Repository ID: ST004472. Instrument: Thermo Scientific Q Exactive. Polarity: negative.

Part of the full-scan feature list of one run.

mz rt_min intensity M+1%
360.200 2.34 3.3e5 32
594.220 2.34 1.5e5 51
95.980 2.34 1.4e5 -
339.326 2.34 9.1e5 29
250.019 2.34 7.4e5 -
423.220 2.34 4.9e5 28
353.342 2.34 4.5e5 -
364.330 2.34 3.3e5 -
351.326 2.34 2.8e5 23
255.212 2.34 2.6e5 -
359.295 2.34 2.4e5 33
355.166 2.34 2.3e5 -
309.136 2.34 1.9e5 -
324.114 2.34 1.5e5 -
369.320 2.34 1.4e5 -
295.774 2.34 1.3e5 -
222.113 2.34 1.3e5 -
313.218 2.34 1.2e5 -
527.268 2.34 1.2e5 -
392.316 2.35 4.0e5 24
339.216 2.35 3.1e5 -
328.045 2.35 3.1e5 -
169.087 2.35 2.6e5 -
465.267 2.35 2.3e5 -
215.015 2.35 2.2e5 -
350.175 2.35 2.1e5 -
328.431 2.35 1.9e5 -
512.267 2.35 1.8e5 -
333.279 2.36 8.4e5 23
269.139 2.36 5.9e5 -
325.217 2.36 4.4e5 25
345.243 2.36 3.6e5 -
285.595 2.36 3.2e5 -
273.098 2.36 2.3e5 -
150.056 2.36 2.0e5 -
354.301 2.36 1.8e5 -
525.251 2.36 1.7e5 -
650.278 2.36 1.6e5 -
167.071 2.36 1.5e5 -
285.186 2.36 1.5e5 -
229.195 2.36 1.4e5 -
459.344 2.36 1.3e5 -
368.316 2.36 5.2e5 -
363.209 2.36 5.0e5 26
335.295 2.36 4.2e5 -
325.311 2.36 4.0e5 -
225.113 2.36 3.6e5 -
323.188 2.36 2.8e5 -
337.168 2.36 2.4e5 -
257.227 2.36 2.3e5 -
168.066 2.36 1.7e5 -
785.496 2.36 1.7e5 -
571.165 2.36 1.4e5 -
302.128 2.36 1.4e5 -
390.229 2.36 1.3e5 -
247.170 2.36 1.2e5 -
275.148 2.36 1.2e5 -
657.487 2.37 5.0e5 59
321.172 2.37 2.9e5 -
636.506 2.37 2.2e5 -
691.329 2.37 2.2e5 -
349.310 2.37 1.8e5 -
219.175 2.37 1.7e5 -
263.130 2.37 4.1e5 -
511.308 2.37 1.5e5 -
330.060 2.37 1.4e5 -
288.609 2.38 7.7e5 -
468.120 2.38 7.3e5 45
320.169 2.38 6.7e5 -
399.219 2.38 6.7e5 -
629.457 2.38 5.2e5 55
199.097 2.38 3.9e5 -
316.633 2.38 3.8e5 -
659.503 2.38 3.1e5 56
335.653 2.38 2.7e5 -
73.249 2.38 2.6e5 -
615.533 2.38 2.3e5 -
263.013 2.38 2.2e5 -
276.138 2.38 2.0e5 -
296.613 2.38 5.8e5 -
457.153 2.38 3.0e5 -
404.150 2.38 2.2e5 -
319.263 2.38 2.0e5 -
255.992 2.38 2.0e5 -
259.233 2.38 1.7e5 -
609.488 2.39 8.9e5 46
635.502 2.39 4.1e5 -
191.180 2.39 4.1e5 -
489.324 2.39 2.3e5 -
397.205 2.39 2.3e5 -
801.491 2.39 2.2e5 -
200.986 2.39 1.5e5 -
586.491 2.39 9.1e5 -
584.476 2.39 7.7e5 -
589.518 2.39 7.2e5 32
480.278 2.39 6.6e5 40
441.267 2.39 3.7e5 -
425.235 2.39 2.5e5 -
377.236 2.40 6.0e5 -
339.209 2.40 3.3e5 -
348.159 2.40 3.3e5 -
323.295 2.40 2.9e5 -
529.283 2.40 2.3e5 -
593.549 2.40 2.3e5 -
581.551 2.40 1.5e5 -
603.440 2.40 1.4e5 -
289.110 2.40 4.6e5 -
255.635 2.40 2.8e5 -
78.918 2.40 1.3e5 -
138.056 2.40 1.3e5 -
335.151 2.41 7.6e5 -
294.619 2.41 6.8e5 54
341.269 2.41 5.2e5 -
296.267 2.41 4.5e5 -
557.456 2.41 4.1e5 -
591.534 2.41 4.0e5 -
293.610 2.41 3.9e5 -
421.298 2.41 3.7e5 -
189.164 2.41 3.6e5 -
82.954 2.41 3.4e5 -
234.158 2.41 3.3e5 -
95.952 2.41 3.1e5 -
275.045 2.41 2.8e5 -
349.167 2.41 2.5e5 -
569.279 2.41 1.3e5 -
448.137 2.41 8.9e5 -
562.491 2.41 8.6e5 -
182.045 2.41 7.9e5 -
511.272 2.41 4.9e5 -
96.960 2.41 4.5e5 -
249.185 2.41 3.9e5 -
268.236 2.41 3.8e5 -
317.248 2.41 3.6e5 -
553.518 2.41 3.3e5 -
299.259 2.41 3.2e5 -
457.331 2.41 3.0e5 -
532.302 2.41 2.9e5 -
70.310 2.41 2.8e5 -
366.210 2.42 4.0e5 -
163.040 2.42 3.3e5 -
393.241 2.42 3.2e5 -
446.326 2.42 2.9e5 -
417.267 2.42 2.7e5 -
271.145 2.42 2.4e5 -
295.103 2.42 2.1e5 -
247.170 2.42 1.5e5 -
581.457 2.42 5.4e5 27
293.248 2.42 5.3e5 -
301.382 2.42 4.4e5 -
280.384 2.42 4.0e5 -
370.154 2.42 3.6e5 -
122.975 2.42 2.4e5 -
558.460 2.42 1.9e5 -
389.158 2.43 9.8e5 -
284.422 2.43 9.4e5 -
309.170 2.43 4.3e5 -
297.109 2.43 3.3e5 -
289.617 2.43 7.9e5 -
275.201 2.43 7.7e5 -
328.664 2.43 7.0e5 -
280.138 2.43 5.9e5 -
380.255 2.43 4.8e5 -
485.326 2.43 3.0e5 -
381.058 2.43 2.6e5 -
432.221 2.43 2.3e5 -
154.014 2.43 2.3e5 -
375.220 2.44 9.4e5 -
525.487 2.44 2.8e5 -
533.457 2.44 1.9e5 -
149.024 2.44 1.5e5 -
265.217 2.44 3.4e5 -
271.228 2.44 3.4e5 -
237.185 2.44 3.4e5 -
295.119 2.44 3.2e5 -
393.267 2.44 2.7e5 -
375.256 2.44 2.4e5 -
327.043 2.44 2.3e5 -
251.201 2.45 8.1e5 -
303.398 2.45 5.1e5 -
578.245 2.45 4.7e5 -
284.417 2.45 4.7e5 -
357.149 2.45 4.5e5 -
290.119 2.45 4.4e5 -
339.253 2.45 4.2e5 -
384.311 2.45 2.4e5 -
249.150 2.45 2.2e5 -
509.455 2.45 1.3e5 -
239.201 2.45 2.0e5 -
196.142 2.46 4.3e5 -
255.630 2.46 3.1e5 -
451.150 2.46 2.6e5 -
341.671 2.46 6.9e5 -
300.205 2.46 3.9e5 -
284.117 2.46 3.3e5 -
303.067 2.46 3.3e5 -
626.269 2.46 2.3e5 -
294.984 2.46 1.9e5 -
83.025 2.47 8.4e5 -
236.105 2.47 5.8e5 -
321.242 2.47 1.6e5 -
